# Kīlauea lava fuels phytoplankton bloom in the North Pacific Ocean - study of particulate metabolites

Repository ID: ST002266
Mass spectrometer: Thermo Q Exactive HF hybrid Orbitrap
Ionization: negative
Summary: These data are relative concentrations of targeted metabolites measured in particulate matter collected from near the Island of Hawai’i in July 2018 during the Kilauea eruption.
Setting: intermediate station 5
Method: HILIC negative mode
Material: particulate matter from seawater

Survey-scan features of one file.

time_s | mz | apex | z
919 | 162.976 | 1.0e5 | -
919 | 152.947 | 6.7e4 | -
920 | 98.966 | 2.0e5 | -
921 | 61.027 | 1.7e5 | -
921 | 268.899 | 1.2e5 | -
921 | 60.980 | 1.1e5 | -
921 | 171.138 | 9.9e4 | -
921 | 165.019 | 8.2e4 | -
922 | 94.956 | 1.7e5 | -
922 | 73.028 | 1.3e5 | -
922 | 115.039 | 1.1e5 | -
923 | 106.040 | 2.7e5 | -
923 | 141.001 | 1.9e5 | -
923 | 107.035 | 1.1e5 | -
924 | 252.921 | 2.3e5 | -
924 | 115.075 | 2.3e5 | -
924 | 117.018 | 1.0e5 | -
924 | 211.282 | 7.0e4 | -
925 | 227.694 | 1.3e5 | -
925 | 108.936 | 7.9e4 | -
926 | 61.002 | 2.0e5 | -
926 | 560.877 | 1.5e5 | -
927 | 132.867 | 1.2e5 | -
928 | 214.080 | 2.8e5 | -
928 | 287.850 | 1.1e5 | -
928 | 350.868 | 9.0e4 | -
928 | 133.017 | 7.9e4 | -
928 | 256.236 | 5.6e4 | -
929 | 237.125 | 9.9e4 | -
929 | 276.867 | 7.4e4 | -
930 | 283.629 | 8.7e4 | -
930 | 212.132 | 6.6e4 | -
930 | 60.967 | 1.5e5 | -
930 | 258.874 | 8.6e4 | -
931 | 253.922 | 1.2e5 | -
932 | 117.040 | 2.2e5 | -
932 | 61.017 | 1.9e5 | -
932 | 93.959 | 6.6e4 | -
932 | 112.984 | 5.9e4 | -
933 | 270.066 | 1.2e5 | -
933 | 60.974 | 9.3e4 | -
933 | 87.008 | 7.9e4 | -
933 | 138.019 | 7.1e4 | -
933 | 84.008 | 6.3e4 | -
934 | 211.282 | 4.9e4 | -
935 | 61.027 | 2.1e5 | -
935 | 101.023 | 8.4e4 | -
935 | 262.903 | 7.3e4 | -
936 | 214.080 | 2.2e5 | -
936 | 109.040 | 1.3e5 | -
936 | 199.170 | 5.7e4 | -
937 | 114.935 | 3.2e5 | -
937 | 85.028 | 8.4e4 | -
937 | 165.935 | 7.8e4 | -
938 | 120.954 | 8.9e4 | -
938 | 98.024 | 7.2e4 | -
938 | 164.938 | 5.6e4 | -
939 | 61.004 | 1.1e5 | -
940 | 88.987 | 1.7e5 | -
940 | 128.967 | 1.5e5 | -
942 | 96.941 | 6.5e4 | -
943 | 61.010 | 1.3e5 | -
944 | 60.974 | 1.1e5 | -
944 | 87.008 | 4.8e4 | -
945 | 161.979 | 8.2e4 | -
946 | 101.023 | 1.0e5 | -
946 | 218.970 | 7.2e4 | -
946 | 157.997 | 6.8e4 | -
947 | 214.832 | 6.2e4 | -
948 | 236.870 | 1.5e5 | -
948 | 134.960 | 1.4e5 | -
948 | 112.985 | 6.2e4 | -
949 | 214.081 | 2.4e5 | -
949 | 61.036 | 1.5e5 | -
949 | 164.938 | 7.7e4 | -
951 | 242.873 | 1.3e5 | -
951 | 159.893 | 8.0e4 | -
951 | 193.973 | 7.9e4 | -
952 | 61.027 | 1.9e5 | -
952 | 61.017 | 1.4e5 | -
952 | 89.023 | 8.0e4 | -
952 | 212.835 | 7.5e4 | -
953 | 238.870 | 2.6e5 | -
953 | 234.872 | 2.3e5 | -
953 | 239.871 | 1.8e5 | -
953 | 162.893 | 1.4e5 | -
953 | 60.974 | 1.2e5 | -
954 | 237.871 | 2.1e5 | -
954 | 60.967 | 1.7e5 | -
955 | 254.919 | 1.2e5 | -
955 | 171.138 | 8.9e4 | -
956 | 60.869 | 2.9e5 | -
956 | 98.024 | 7.3e4 | -
956 | 156.894 | 7.1e4 | -
956 | 88.003 | 5.4e4 | -
957 | 160.892 | 8.2e4 | -
958 | 207.953 | 8.4e4 | -
959 | 60.869 | 2.9e5 | -
959 | 138.937 | 2.7e5 | -
959 | 150.950 | 1.2e5 | -
